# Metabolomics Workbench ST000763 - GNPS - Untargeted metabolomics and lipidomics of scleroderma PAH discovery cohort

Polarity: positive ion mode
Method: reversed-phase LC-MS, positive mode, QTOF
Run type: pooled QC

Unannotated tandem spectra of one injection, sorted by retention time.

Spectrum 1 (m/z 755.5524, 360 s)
146.9821	109
184.0736	999
550.4880	177
571.4687	114
572.4692	531
695.4587	85
696.4613	946

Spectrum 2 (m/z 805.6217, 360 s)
184.0737	205
413.2615	6
414.2693	15
415.2771	7
600.5120	5
621.4979	19
622.4870	44
645.4796	7
732.5518	10
746.4751	52
769.4865	12
782.5668	47
787.6157	10
805.6131	999

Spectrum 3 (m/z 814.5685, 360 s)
184.0752	74
341.3042	36
342.3100	40
343.3197	41
627.5316	124
628.5380	227
629.5389	999
673.5076	46
756.5442	48
756.5737	24
806.5715	267

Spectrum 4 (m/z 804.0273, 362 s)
184.0732	549
185.0765	85
621.4717	21
745.4574	39
782.5705	686
783.5736	999
784.5784	509

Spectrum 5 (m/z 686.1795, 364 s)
184.0710	25
207.0323	35
223.0632	118
266.9990	56
281.0498	227
297.0822	99
341.0148	73
355.0686	619
371.1004	323
373.0755	57
429.0862	140
447.0961	34
669.1484	18
686.1801	999

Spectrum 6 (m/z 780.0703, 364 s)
146.9823	81
184.0739	872
185.0793	145
575.4915	75
575.5114	117
597.4784	451
721.4751	815
721.5271	75
732.5474	130
754.5380	121
758.5626	903
759.5722	999
760.5716	530
780.0639	78

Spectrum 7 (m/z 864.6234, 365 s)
184.0737	97
522.5225	147
540.5333	291
806.5676	999
864.6288	540

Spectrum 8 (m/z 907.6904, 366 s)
628.5322	20
629.5516	170
630.5515	999
782.5623	49
806.5715	139
890.5851	114
907.7019	44

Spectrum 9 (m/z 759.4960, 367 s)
86.0982	42
125.0004	99
184.0729	999
184.9621	48
185.0753	386
496.3394	29
497.3432	38
576.5054	23
757.1498	146

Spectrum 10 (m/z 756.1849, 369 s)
184.0739	999
185.0732	181

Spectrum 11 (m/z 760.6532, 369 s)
86.0981	35
125.0004	85
184.0729	999
185.0757	589
186.0777	367
497.3444	27
498.3458	26
758.1479	121

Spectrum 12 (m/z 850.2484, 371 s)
281.0500	89
297.0821	29
341.0219	72
355.0696	360
371.0991	220
415.0358	31
429.0953	167
445.1202	149
503.1104	93
519.1347	31
519.1584	24
815.1971	80
815.2334	27
850.2495	999

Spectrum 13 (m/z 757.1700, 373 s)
124.9978	24
184.0729	999
185.0760	146
186.0779	38
576.5109	33
732.5515	32
753.6000	22
754.5222	27
754.5961	25
755.5289	40
755.5660	27

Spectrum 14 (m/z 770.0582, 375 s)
146.9839	38
184.0732	852
185.0770	79
597.4824	103
598.4913	92
623.5003	37
721.4880	76
722.4702	69
733.5485	40
747.5674	44
758.5676	999
759.5696	838
768.1041	53
770.0592	258

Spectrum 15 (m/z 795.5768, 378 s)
184.0732	198
601.5190	31
623.4962	94
747.4885	141
784.5809	999
785.5840	78
786.6004	28
787.5894	24
788.5876	29
795.5765	514

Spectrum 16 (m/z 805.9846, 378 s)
184.0739	509
185.0774	65
622.4779	20
623.5019	48
746.4755	24
747.4842	47
747.5692	84
781.5522	24
784.5790	657
785.5801	999
786.5846	352

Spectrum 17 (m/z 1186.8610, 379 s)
184.0742	157
746.5646	260
747.5682	97
758.5627	132
780.5422	130
782.5634	101
784.5842	938
785.5849	261
806.5628	700
807.5625	224
808.5771	354
809.5836	218
830.5716	111
1186.8491	999

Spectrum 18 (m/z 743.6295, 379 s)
184.0739	999
314.2788	23
600.5047	93
601.5095	74
602.5147	383
725.5969	37
741.2451	22

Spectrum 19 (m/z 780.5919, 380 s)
146.9810	35
184.0736	999
185.0772	34
575.5053	51
597.4840	275
721.4736	331
758.5657	785
759.5719	772

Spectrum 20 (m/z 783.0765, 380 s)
125.0000	28
184.0736	999
185.0764	50
758.5654	49
759.5695	56
780.5535	62
781.5493	39

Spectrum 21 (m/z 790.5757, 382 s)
184.0733	145
605.5500	13
649.5183	299
790.5678	999

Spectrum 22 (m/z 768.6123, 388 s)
184.0738	211
185.0770	43
579.5336	999
627.5258	30
751.5486	91

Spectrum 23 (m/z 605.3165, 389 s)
117.0101	53
291.1169	6
347.1736	14
403.2422	9
441.2945	8
575.3036	310
605.3155	999

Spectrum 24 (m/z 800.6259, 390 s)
184.0739	285
185.0768	27
742.5729	999
768.5933	50
772.5837	61
773.5865	42
790.5654	36

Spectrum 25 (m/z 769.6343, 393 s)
86.0981	22
125.0001	55
184.0730	999
185.0761	383
580.5369	32
628.5327	44
760.5829	451
761.5869	419
767.1306	82

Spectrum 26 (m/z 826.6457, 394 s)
184.0733	209
641.5483	22
766.5921	26
768.5832	999
826.6364	999

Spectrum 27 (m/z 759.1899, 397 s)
124.9999	29
184.0730	999
185.0761	160
186.0800	30
740.6083	32

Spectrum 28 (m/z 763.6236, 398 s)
124.9996	28
184.0728	999
185.0759	503
186.0774	377
187.0797	53
761.1526	52

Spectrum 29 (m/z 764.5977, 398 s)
184.0728	105
185.0759	57
186.0773	55
187.0807	14
579.5317	160
762.1585	6
764.5926	999

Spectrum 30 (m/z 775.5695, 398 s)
184.0726	86
292.2973	27
293.3031	29
385.2721	727
386.2767	999
390.2755	513
391.2776	432
508.2802	44
509.2842	70
633.5222	38
634.5221	565
757.5288	69
760.5795	37
768.5853	31

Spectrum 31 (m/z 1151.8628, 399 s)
184.0724	126
599.4964	41
723.4865	45
760.5366	94
760.5792	999
761.5869	979
762.5790	44
772.6404	25
782.5652	832
783.5656	430
783.6324	57
787.5966	25
794.6000	66

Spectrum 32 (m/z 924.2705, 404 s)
223.0620	19
266.9967	25
281.0512	60
297.0799	19
341.0172	73
355.0686	249
371.1023	229
429.0875	193
445.1206	139
503.1037	39
519.1385	25
577.1234	12
889.2267	117
924.2682	999

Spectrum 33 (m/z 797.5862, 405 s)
184.0732	504
185.0768	75
186.0787	26
603.5314	27
625.5152	96
749.5107	135
786.6012	999
787.6009	96
788.6044	62
789.6093	64
790.6111	35

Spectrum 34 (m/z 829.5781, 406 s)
184.0726	260
465.3373	13
506.3596	82
524.3766	37
526.3318	48
527.3348	27
627.5380	57
687.4402	19
771.5781	21
771.6016	34
787.5931	29
810.5983	294
813.6020	42
829.5743	999

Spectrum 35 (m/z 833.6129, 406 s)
184.0736	72
628.5374	104
649.5193	138
650.5173	921
773.5038	89
774.5089	999

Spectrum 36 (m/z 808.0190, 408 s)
184.0734	361
185.0759	48
786.5977	810
787.6024	999
788.6056	499

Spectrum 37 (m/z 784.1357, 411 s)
124.9993	36
184.0727	999
185.0764	72
759.6124	22
776.6049	24
780.5606	24
781.5633	25

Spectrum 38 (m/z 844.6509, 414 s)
184.0737	127
786.6002	999

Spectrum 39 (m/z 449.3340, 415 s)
59.0634	643
366.1823	22
370.7452	29
449.3354	999

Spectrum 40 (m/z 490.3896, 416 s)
83.0875	43
88.1119	19
100.1124	536
149.0207	12
391.2767	58
490.3850	999

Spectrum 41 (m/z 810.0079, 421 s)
184.0728	999
185.0771	44
626.5211	82
725.5105	58
726.5057	53
750.5082	84
760.6238	62
762.5970	38
764.6040	40
783.6273	35
784.5842	221
785.5792	59
785.6007	45
788.5884	39

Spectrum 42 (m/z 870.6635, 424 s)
184.0740	292
812.6166	999

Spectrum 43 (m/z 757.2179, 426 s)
125.0005	47
184.0738	999
185.0739	83
615.5726	703
616.5444	539
616.5600	275
616.5753	363

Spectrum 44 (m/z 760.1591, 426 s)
125.0005	29
184.0741	999
185.0771	78
741.6288	22
742.6270	24

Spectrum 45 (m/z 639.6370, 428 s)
88.1136	355
264.2679	36
504.5052	11
516.5143	9
534.5249	145
552.5331	76
566.2333	9
622.3115	41
622.3581	11
622.4047	9
639.6375	999

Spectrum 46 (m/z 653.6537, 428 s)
102.1293	534
264.2673	248
265.2737	31
282.2845	28
516.5086	109
534.5293	581
534.8537	31
535.5345	161
536.5040	31
536.5317	104
552.5290	325
552.5641	39
554.5376	70
653.6523	999

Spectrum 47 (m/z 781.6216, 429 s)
598.5488	111
612.5358	12
640.5694	35
722.5432	191
779.1070	6
781.6133	999

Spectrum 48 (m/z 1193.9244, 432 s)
184.0758	116
259.1644	71
624.5093	111
785.6582	153
788.6168	374
789.6165	200
807.6219	86
809.6187	43
810.5743	94
810.6018	193
811.6104	289
811.6682	441
812.6551	98
1193.9075	999

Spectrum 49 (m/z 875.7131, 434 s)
184.0741	100
788.6141	999

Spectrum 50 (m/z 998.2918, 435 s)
223.0675	10
267.0018	12
281.0515	45
297.0854	14
341.0226	41
355.0688	156
371.1018	157
415.0373	11
429.0884	117
445.1212	105
503.1040	64
519.1387	24
963.2479	87
998.2835	999

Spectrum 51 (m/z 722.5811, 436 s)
579.5323	103
580.5361	146
581.5409	999

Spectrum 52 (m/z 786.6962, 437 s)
125.0007	34
184.0733	999
185.0767	277
768.6434	104
784.1378	57

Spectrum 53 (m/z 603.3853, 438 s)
88.0765	56
88.1149	999
89.1180	94
102.1339	60
279.1167	283
370.3512	77
585.5434	96

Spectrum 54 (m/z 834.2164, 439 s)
184.0735	56
223.0655	34
267.0016	30
281.0522	58
341.0176	59
355.0686	268
371.1005	326
429.0879	98
445.1159	149
650.5811	87
651.5898	93
774.5715	89
775.5790	198
834.2161	999

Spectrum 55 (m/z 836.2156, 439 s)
184.0731	70
355.0676	110
356.0723	60
357.0662	95
371.1011	132
372.1024	67
373.0980	109
431.0851	41
445.1212	36
447.1173	68
653.5427	132
777.5354	214
833.6445	35
836.2154	999

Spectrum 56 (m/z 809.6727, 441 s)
184.0745	366
626.5104	66
626.5818	310
736.5502	94
738.5672	105
750.5759	999
763.5678	103
764.5812	57
782.5649	57
785.6388	65
795.6318	233
796.6449	251
797.6350	178
807.0677	58

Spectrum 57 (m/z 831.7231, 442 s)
184.0740	999
773.6530	899
813.6854	21

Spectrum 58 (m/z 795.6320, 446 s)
612.5677	104
736.5585	215
795.6294	999

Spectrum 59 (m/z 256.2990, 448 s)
60.0827	22
84.0842	20
105.0365	26
127.0888	57
154.9770	38
163.0751	134
173.0894	20
197.0864	27
214.1530	34
215.1756	12
239.1288	37
239.1469	134
239.1960	28
256.3011	999

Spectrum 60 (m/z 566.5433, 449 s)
88.1135	28
236.2369	449
264.2675	108
282.2791	49
310.3009	21
518.5460	27
530.5204	114
530.5400	20
548.5407	999
566.5500	429

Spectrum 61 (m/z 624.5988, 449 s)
59.0634	53
88.1178	30
264.2625	137
327.2455	171
435.3477	22
491.4087	93
571.5734	75
606.5963	207
607.5126	130
624.6014	999

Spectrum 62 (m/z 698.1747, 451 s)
521.1420	86
594.1326	25
594.1669	189
616.5032	49
638.1586	999
656.1508	39
656.1759	60
698.1779	602

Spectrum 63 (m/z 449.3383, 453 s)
59.0641	720
350.3356	15
419.3144	104
449.3405	999

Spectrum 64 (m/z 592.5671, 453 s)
250.2555	34
262.2528	364
264.2705	43
280.2621	43
556.5311	26
556.5507	53
574.5521	999
575.5254	22
575.5728	29
592.5648	324

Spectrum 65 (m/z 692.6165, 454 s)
88.1118	8
100.1126	240
184.0687	12
495.2590	10
551.3166	20
551.3362	46
577.4977	21
577.5220	259
607.4009	38
649.4431	33
663.4628	90
675.4883	11
675.6608	11
692.6132	999

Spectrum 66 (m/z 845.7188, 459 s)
184.0736	155
787.6669	999
845.7179	239

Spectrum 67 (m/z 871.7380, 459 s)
184.0732	144
813.6817	999
871.7327	183

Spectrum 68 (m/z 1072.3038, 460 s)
221.0835	9
281.0512	31
297.0813	9
341.0158	31
355.0697	116
371.1006	118
415.0358	7
429.0883	93
445.1203	96
503.1076	51
519.1362	19
577.1264	13
1037.2649	95
1072.3040	999

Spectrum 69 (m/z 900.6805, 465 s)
184.0724	156
813.6822	865
841.5945	44
842.6635	76
900.6780	999

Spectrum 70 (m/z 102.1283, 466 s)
57.0728	10
58.0680	28
60.0482	420
60.0846	374
74.0991	26
102.1295	999

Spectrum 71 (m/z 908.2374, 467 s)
223.0640	21
266.9987	22
281.0515	58
297.0818	21
341.0173	61
355.0695	189
371.1010	237
415.0339	9
429.0890	98
445.1202	150
503.1064	13
519.1388	32
521.1187	11
908.2368	999

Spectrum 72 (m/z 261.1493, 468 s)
54.9870	99
71.9545	68
88.1132	180
98.9758	999
99.9813	260
140.0018	350
141.0041	270
141.0441	90
158.9970	118
159.0340	216
160.0380	141
174.1107	53
200.0641	94
201.0654	366

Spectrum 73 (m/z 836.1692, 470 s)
612.6004	52
652.5992	764
653.5966	158
776.5867	999
777.5906	177
823.6558	42
832.9960	28

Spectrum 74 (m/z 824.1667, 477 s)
640.5972	708
641.6035	142
764.5881	999
765.5895	331
824.1656	176

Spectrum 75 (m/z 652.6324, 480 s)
59.0637	103
337.2750	74
355.2879	177
355.3198	48
379.2794	93
407.3160	38
435.3454	57
575.5021	75
617.5434	95
634.5803	27
634.6168	61
635.5768	27
643.5248	69
652.6288	999

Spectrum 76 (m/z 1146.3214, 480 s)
221.0850	11
266.9978	13
281.0514	41
297.0820	10
341.0177	43
355.0702	143
371.1013	146
429.0888	128
445.1205	114
503.1077	52
519.1365	30
577.1230	13
1111.2882	164
1146.3230	999

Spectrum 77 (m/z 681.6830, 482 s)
59.0637	206
60.0648	32
60.0833	64
88.1130	98
339.2919	28
495.2653	86
496.2702	118
552.3360	140
576.5679	22
594.5852	29
608.3967	243
663.6321	71
664.4567	999
681.6745	713

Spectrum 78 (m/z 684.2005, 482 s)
147.0651	13
207.0327	23
221.0837	49
266.9989	20
281.0519	28
295.1038	12
324.9863	8
341.0177	162
355.0703	108
400.9848	17
429.0888	276
474.9998	8
616.1843	7
684.2020	999

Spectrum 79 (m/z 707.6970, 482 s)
88.1135	184
184.0764	6
262.2493	22
584.5597	5
592.5667	16
602.5386	7
602.5861	131
602.6241	6
606.4970	7
620.5952	43
630.6214	8
690.5812	16
707.6993	999

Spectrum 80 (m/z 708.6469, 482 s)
88.0773	14
88.1137	435
89.1168	18
585.5819	10
603.5716	11
603.5920	25
621.6096	11
708.6505	999

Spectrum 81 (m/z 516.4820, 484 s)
88.1146	107
143.0169	47
165.0887	180
165.1009	90
205.1253	33
355.2739	26
429.3635	14
429.3793	76
514.8166	21
516.4772	999

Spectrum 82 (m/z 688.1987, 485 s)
133.0850	32
341.3082	154
357.0759	53
367.3203	267
431.0818	130
433.0745	58
503.2908	31
503.3224	94
653.5369	142
671.5701	270
688.1959	999

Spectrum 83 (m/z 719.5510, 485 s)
59.0594	34
262.2504	204
280.2459	73
321.2074	96
369.3471	98
584.5738	130
602.5805	918
604.5038	36
604.5362	78
620.5920	144
620.6115	65
659.4707	106
659.5084	63
719.5537	999

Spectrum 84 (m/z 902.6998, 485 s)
184.0728	119
815.6953	244
844.6762	10
902.6940	999

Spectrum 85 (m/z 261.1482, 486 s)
71.9538	48
88.1154	53
98.9740	999
99.9789	85
140.0015	301
140.9952	67
158.9918	214
159.0284	214
160.0052	36
160.0313	322
177.0450	38
201.0536	120
201.0656	60

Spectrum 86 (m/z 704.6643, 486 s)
59.0625	101
184.0724	54
185.0759	45
370.3531	22
628.6158	10
704.6617	999

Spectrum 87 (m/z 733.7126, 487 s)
88.1121	333
184.0795	40
616.1594	147
616.1802	74
646.5934	50
646.6203	25
716.5392	106
733.7098	999

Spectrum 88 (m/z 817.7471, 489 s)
124.9998	26
184.0729	999
185.0760	417
186.0776	167
799.6926	116
815.0934	47

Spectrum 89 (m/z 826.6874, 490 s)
184.0726	232
654.6187	93
778.6061	244
815.6967	999
816.6999	26

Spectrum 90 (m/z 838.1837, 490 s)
654.6144	636
655.6168	139
778.6046	999
779.6062	345
838.1787	319

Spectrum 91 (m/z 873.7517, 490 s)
184.0733	130
815.6971	999
873.7451	236
